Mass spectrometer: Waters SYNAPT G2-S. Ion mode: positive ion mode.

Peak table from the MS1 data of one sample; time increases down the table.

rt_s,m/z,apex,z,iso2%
809,206.1285,2.8e2,-,-
809,570.3220,2.7e2,-,-
814,307.2011,5.5e2,-,-
814,187.1265,4.5e2,-,-
814,236.1642,4.5e2,-,-
814,240.0008,4.4e2,-,-
814,180.1020,4.1e2,-,-
814,112.8963,3.7e2,-,-
814,313.1857,3.4e2,-,-
814,168.0477,3.1e2,-,-
814,166.0867,3.0e2,-,-
818,325.2112,4.7e2,-,-
818,170.1293,3.6e2,-,-
818,446.1342,3.5e2,-,-
818,427.3879,3.4e2,-,-
818,403.0692,3.2e2,-,-
818,292.1869,2.4e2,-,-
822,383.0607,1.1e3,-,-
822,194.1178,1.0e3,-,-
822,663.4438,7.8e2,-,-
822,143.0135,7.6e2,-,-
822,206.0351,7.1e2,-,-
822,154.9828,6.3e2,-,-
822,419.0437,5.1e2,-,-
822,223.0449,4.7e2,-,-
822,153.0913,4.4e2,-,-
822,164.1285,3.8e2,-,-
822,750.5169,3.7e2,-,-
822,120.1025,2.8e2,-,-
822,401.0335,2.7e2,-,-
826,245.0265,1.1e3,-,-
826,279.0113,7.4e2,-,-
826,225.1961,4.4e2,-,-
826,357.2117,4.2e2,-,-
826,376.9970,3.7e2,-,-
826,103.0762,3.3e2,-,-
826,207.1209,2.8e2,-,-
826,235.1826,2.3e2,-,-
831,265.0016,6.6e2,-,-
831,371.2251,4.8e2,-,-
831,486.5025,3.8e2,-,-
831,154.1228,3.7e2,-,-
831,164.1078,3.3e2,-,-
831,332.9528,2.7e2,-,-
831,838.2326,2.4e2,-,-
834,457.2686,5.9e2,-,-
834,346.3100,5.5e2,-,-
834,171.9778,3.4e2,-,-
838,209.1677,1.2e3,-,-
838,173.9885,1.0e3,-,-
838,228.0893,9.6e2,-,-
838,176.8752,7.2e2,-,-
838,195.1239,4.0e2,-,-
838,723.5077,1.8e2,-,-
842,309.2221,5.2e2,-,-
842,198.9178,4.6e2,-,-
842,195.1142,3.8e2,-,-
842,197.1280,3.2e2,-,-
842,415.2517,3.0e2,-,-
842,129.1026,2.7e2,-,-
842,286.3101,2.4e2,-,-
846,172.1082,9.0e2,-,-
846,157.9616,7.4e2,-,-
846,512.4151,6.7e2,-,-
846,133.1000,4.7e2,-,-
846,196.8795,3.6e2,-,-
846,550.3398,3.1e2,-,-
846,520.3301,3.1e2,-,-
846,254.1373,3.0e2,-,-
846,220.1691,2.8e2,-,-
846,118.0658,2.7e2,-,-
846,151.1110,2.1e2,-,-
850,195.1563,7.8e2,-,-
850,206.1190,7.1e2,-,-
850,216.9286,6.8e2,-,-
850,351.0916,5.7e2,-,-
850,252.1713,5.6e2,-,-
850,407.3353,4.2e2,-,-
850,236.1487,3.2e2,-,-
850,298.1474,2.3e2,-,-
854,158.1288,1.1e3,-,-
854,146.9802,3.7e2,-,-
854,479.0494,3.4e2,-,-
854,281.1851,2.7e2,-,-
854,178.0035,2.4e2,-,-
859,116.0709,1.3e3,-,-
859,158.0932,4.2e2,-,-
859,600.4609,3.0e2,-,-
862,297.2161,8.3e2,-,-
862,359.1207,5.1e2,-,-
862,451.3604,3.4e2,-,-
862,221.1167,2.5e2,-,-
866,139.0504,7.7e2,-,-
866,184.9930,6.7e2,-,-
866,220.9909,5.6e2,-,-
866,457.2667,2.8e2,-,-
866,168.1126,2.5e2,-,-
866,424.3605,2.3e2,-,-
870,219.0497,6.9e2,-,-
870,283.1750,4.8e2,-,-
870,204.1120,4.1e2,-,-
870,166.0867,2.4e2,-,-
874,343.2944,8.4e2,-,-
874,357.2086,6.5e2,-,-
874,358.3050,6.0e2,-,-
874,722.5138,5.6e2,-,-
874,229.1546,5.4e2,-,-
874,205.1551,4.9e2,-,-
874,193.1325,4.7e2,-,-
874,249.1952,4.2e2,-,-
874,149.0965,3.7e2,-,-
874,164.0920,3.6e2,-,-
874,140.9480,3.6e2,-,-
874,462.2890,3.4e2,-,-
874,786.5899,2.5e2,-,-
879,170.1177,4.2e2,-,-
879,476.3047,3.9e2,-,-
879,285.3332,3.2e2,-,-
879,399.3563,3.1e2,-,-
879,546.2756,3.0e2,-,-
879,141.9670,2.6e2,-,-
879,257.9528,2.4e2,-,-
882,265.0348,6.0e2,-,-
882,283.0118,4.5e2,-,-
882,133.0994,4.5e2,-,-
882,228.1708,3.8e2,-,-
882,122.0817,3.6e2,-,-
882,181.9980,3.4e2,-,-
882,326.1960,3.2e2,-,-
882,154.1227,2.6e2,-,-
887,295.1862,3.8e2,-,-
887,225.1482,3.3e2,-,-
887,182.9871,3.2e2,-,-
887,187.1461,3.0e2,-,-
887,154.0866,2.8e2,-,-
890,340.1943,4.5e2,-,-
890,328.2097,3.8e2,-,-
890,199.1316,3.8e2,-,-
890,415.2501,3.3e2,-,-
890,401.0317,2.7e2,-,-
890,104.1071,2.7e2,-,-
894,155.9782,1.2e3,-,-
894,184.0730,7.2e2,-,-
894,418.0470,5.5e2,-,-
894,688.2068,5.5e2,-,-
894,322.2126,4.9e2,-,-
894,174.9730,4.1e2,-,-
894,351.0950,4.0e2,-,-
894,290.1759,3.5e2,-,-
894,359.1246,3.5e2,-,-
894,701.4108,2.9e2,-,-
894,765.2153,2.9e2,-,-
899,663.4508,1.6e3,-,-
899,399.0344,1.1e3,-,-
899,144.9824,6.8e2,-,-
899,457.2736,6.3e2,-,-
899,296.2941,5.6e2,-,-
899,375.0971,4.7e2,-,-
899,158.9607,4.6e2,-,-
899,181.1589,4.2e2,-,-
899,280.0965,4.0e2,-,-
899,332.9518,4.0e2,-,-
899,237.1573,3.8e2,-,-
899,723.5196,3.3e2,-,-
902,316.9778,7.3e2,-,-
902,441.2966,4.4e2,-,-
902,250.1896,3.6e2,-,-
907,189.1340,1.3e3,-,-
907,264.9992,8.0e2,-,-
907,375.9992,5.0e2,-,-
907,225.1985,4.0e2,-,-
907,175.1324,3.4e2,-,-
907,252.1237,2.7e2,-,-
907,107.0851,2.2e2,-,-
910,161.0241,1.2e3,-,-
910,266.9973,1.1e3,-,-
910,764.2119,8.1e2,-,-
910,210.1570,7.4e2,-,-
910,253.1422,4.6e2,-,-
910,238.1786,3.6e2,-,-
910,283.2627,3.5e2,-,-
910,690.1988,3.4e2,-,-
910,313.1856,2.8e2,-,-
910,176.1277,2.4e2,-,-
910,191.0187,1.9e2,-,-
915,103.9559,1.4e3,-,-
915,536.1559,1.1e3,-,-
915,801.2493,9.3e2,-,-
915,361.3621,6.6e2,-,-
915,151.8621,4.8e2,-,-
915,119.0895,4.4e2,-,-
915,252.1956,4.0e2,-,-
915,614.1694,4.0e2,-,-
915,325.2111,3.7e2,-,-
915,294.2082,3.6e2,-,-
915,125.1074,3.4e2,-,-
919,105.9542,9.2e2,-,-
919,187.1258,4.1e2,-,-
922,194.8865,1.2e3,-,-
922,342.0187,1.2e3,-,-
922,233.9145,5.0e2,-,-
922,664.4496,4.9e2,-,-
922,324.3241,3.9e2,-,-
922,224.1642,3.8e2,-,-
922,815.6384,3.8e2,-,-
927,430.0877,9.6e2,-,-
927,799.2353,7.7e2,-,-
927,235.9125,5.6e2,-,-
927,149.0451,5.4e2,-,-
927,831.6459,3.9e2,-,-
927,269.9749,3.6e2,-,-
930,343.0146,1.2e3,-,-
930,227.1829,9.1e2,-,-
930,787.5984,7.2e2,-,-
930,418.0365,6.9e2,-,-
930,475.0029,5.0e2,-,-
930,351.0985,3.2e2,-,-
935,211.9127,1.0e3,-,-
935,792.7017,7.5e2,1,-
935,766.6861,7.3e2,-,-
935,761.5954,6.9e2,-,-
935,839.6513,6.8e2,-,-
935,788.6199,6.2e2,-,-
935,250.9415,6.0e2,-,-
935,846.7417,6.0e2,-,-
935,840.6519,6.0e2,-,-
935,759.5852,4.5e2,-,-
935,457.2659,4.1e2,-,-
935,787.6088,3.7e2,-,-
939,816.6440,1.3e3,-,-
939,801.6340,1.2e3,1,69
939,827.6454,1.2e3,1,-
939,806.7272,1.1e3,-,-
939,813.6322,1.1e3,1,-
939,821.7276,1.1e3,-,-
939,267.9988,8.9e2,-,-
939,780.7030,8.8e2,-,-
939,754.6874,8.3e2,-,-
939,775.6160,8.0e2,-,-
939,248.0582,5.3e2,-,-
939,750.5274,5.0e2,-,-
939,153.8599,4.1e2,-,-
939,273.1679,3.4e2,-,-
943,820.7470,1.4e3,1,-
943,806.7158,1.4e3,-,-
943,192.8881,1.3e3,-,-
943,844.6716,1.3e3,-,-
943,223.0636,1.2e3,-,-
943,813.6970,8.9e2,-,-
943,795.7094,8.7e2,-,-
943,787.6768,8.2e2,-,-
943,191.0009,6.7e2,-,-
943,825.6928,6.5e2,-,-
943,268.9964,6.2e2,-,-
943,269.9790,5.8e2,-,-
943,799.6801,5.8e2,-,-
943,839.7041,4.9e2,-,-
943,191.0553,3.9e2,-,-
947,830.6629,1.6e3,-,-
947,847.7504,1.5e3,-,-
947,400.9832,1.2e3,-,-
947,846.7519,1.2e3,1,-
947,813.6870,8.8e2,-,-
947,344.9918,6.9e2,-,-
947,265.0195,6.3e2,-,-
947,223.0270,6.0e2,-,-
947,773.6610,5.6e2,-,-
947,192.9802,5.4e2,-,-
947,563.5016,5.2e2,-,-
947,818.7200,5.0e2,1,-
947,325.9860,4.8e2,-,-
947,599.5020,4.5e2,-,-
947,122.9809,3.9e2,-,-
947,210.0128,3.4e2,-,-
950,801.6924,1.4e3,1,-
950,577.5142,1.2e3,1,-
950,371.1000,1.0e3,1,-
950,841.7237,9.2e2,-,-
950,750.5159,7.3e2,-,-
950,431.0891,7.1e2,-,-
950,120.9824,7.0e2,-,-
950,843.7446,6.2e2,1,-
950,505.1031,5.8e2,-,-
950,286.9875,5.5e2,-,-
950,252.9393,5.4e2,-,-
950,575.5013,4.4e2,-,-
950,490.0543,4.0e2,-,-
955,782.7250,1.5e3,1,31
955,537.4848,1.4e3,1,-
955,551.5001,1.4e3,-,-
955,549.4831,1.0e3,-,-
955,837.2416,1.0e3,-,-
955,523.4703,1.0e3,-,-
955,815.7003,9.8e2,-,-
955,787.6640,8.0e2,-,-
955,237.0792,6.9e2,-,-
959,829.7176,1.2e3,1,-
959,603.5352,7.9e2,-,-
959,413.2648,7.0e2,-,-
959,668.6126,6.6e2,-,-
959,206.1177,6.5e2,-,-
959,745.6417,6.0e2,-,-
959,457.2705,5.9e2,-,-
959,210.9905,5.8e2,-,-
959,345.9887,4.0e2,-,-
963,324.9855,1.5e3,-,-
963,209.0114,1.3e3,-,-
963,209.9143,9.9e2,-,-
963,222.0854,5.4e2,-,-
963,269.9670,5.0e2,-,-
963,179.0352,4.6e2,-,-
963,224.0630,3.1e2,-,-
967,489.0549,8.4e2,-,-
967,668.6191,7.5e2,1,-
967,603.5259,7.2e2,-,-
967,565.5162,7.0e2,-,-
967,816.7038,5.1e2,-,-
967,358.9920,4.5e2,-,-
967,160.9027,3.9e2,-,-
967,402.9626,3.6e2,-,-
967,416.9773,3.3e2,-,-
972,800.2553,1.2e3,-,-
972,522.5906,7.6e2,-,-
972,523.5989,6.2e2,-,-
972,280.1918,4.5e2,-,-
972,223.2159,3.6e2,-,-
972,322.2078,3.2e2,-,-
972,841.6747,2.9e2,-,-
975,614.1782,1.7e3,-,-
975,417.0335,1.6e3,1,-
975,710.2099,5.5e2,-,-
975,579.5321,4.9e2,-,-
975,696.6465,4.8e2,-,-
975,281.0138,4.5e2,-,-
975,351.0980,4.1e2,-,-
979,221.0842,1.7e3,-,-
979,283.0296,3.7e2,-,-
984,371.0639,1.7e3,-,-
984,504.1058,8.8e2,-,-
984,308.0250,6.0e2,-,-
984,710.1919,4.8e2,-,-
984,840.7848,4.6e2,-,-
984,792.6679,4.2e2,-,-
984,135.0805,3.2e2,-,-
987,522.5966,1.1e3,-,-
987,291.9935,9.4e2,-,-
987,359.0095,7.3e2,-,-
987,764.2193,7.2e2,-,-
987,298.0463,7.1e2,-,-
987,282.9934,6.0e2,-,-
987,835.7432,5.3e2,-,-
987,301.0037,5.2e2,-,-
987,299.0426,4.7e2,-,-
987,268.9928,4.6e2,-,-
987,209.0298,4.5e2,-,-
987,760.5720,4.1e2,-,-
987,252.1946,3.8e2,-,-
987,761.6005,2.8e2,-,-
992,519.1354,1.0e3,-,-
992,152.1072,7.7e2,-,-
992,290.0148,5.3e2,-,-
992,841.6532,4.1e2,-,-
992,665.4558,3.9e2,-,-
995,206.1173,1.1e3,-,-
995,358.0120,9.1e2,-,-
995,372.0645,8.1e2,-,-
995,283.1732,8.0e2,-,-
995,228.1013,5.7e2,-,-
995,220.1713,5.6e2,-,-
995,445.1184,4.5e2,-,-
995,640.5861,3.6e2,-,-
1000,521.1350,5.6e2,-,-
1000,817.6725,4.3e2,-,-
1000,798.6623,3.4e2,-,-
1000,776.2292,2.8e2,-,-
1004,343.9917,1.6e3,-,-
1004,486.5046,1.1e3,-,-
1004,210.1580,7.6e2,-,-
1004,237.1611,6.8e2,-,-
1004,323.1960,6.6e2,-,-
1004,848.7753,6.5e2,-,-
1004,512.4153,6.3e2,-,-
1004,121.0396,4.8e2,-,-
1004,325.2118,4.7e2,-,-
1004,259.2823,3.4e2,-,-
1004,764.5471,3.1e2,-,-
1007,102.0918,1.2e3,-,-
1007,195.1125,6.6e2,-,-
1007,105.0336,6.1e2,-,-
1007,835.7500,5.5e2,-,-
1007,343.2963,5.2e2,-,-
1007,286.9886,4.2e2,-,-
1007,549.4867,3.2e2,-,-
1007,754.6911,2.8e2,-,-
1012,210.1847,1.0e3,-,-
1012,838.2263,8.2e2,-,-
1012,309.1882,7.2e2,-,-
1012,723.5102,6.8e2,-,-
1012,822.7593,6.6e2,-,-
1012,415.2530,6.2e2,-,-
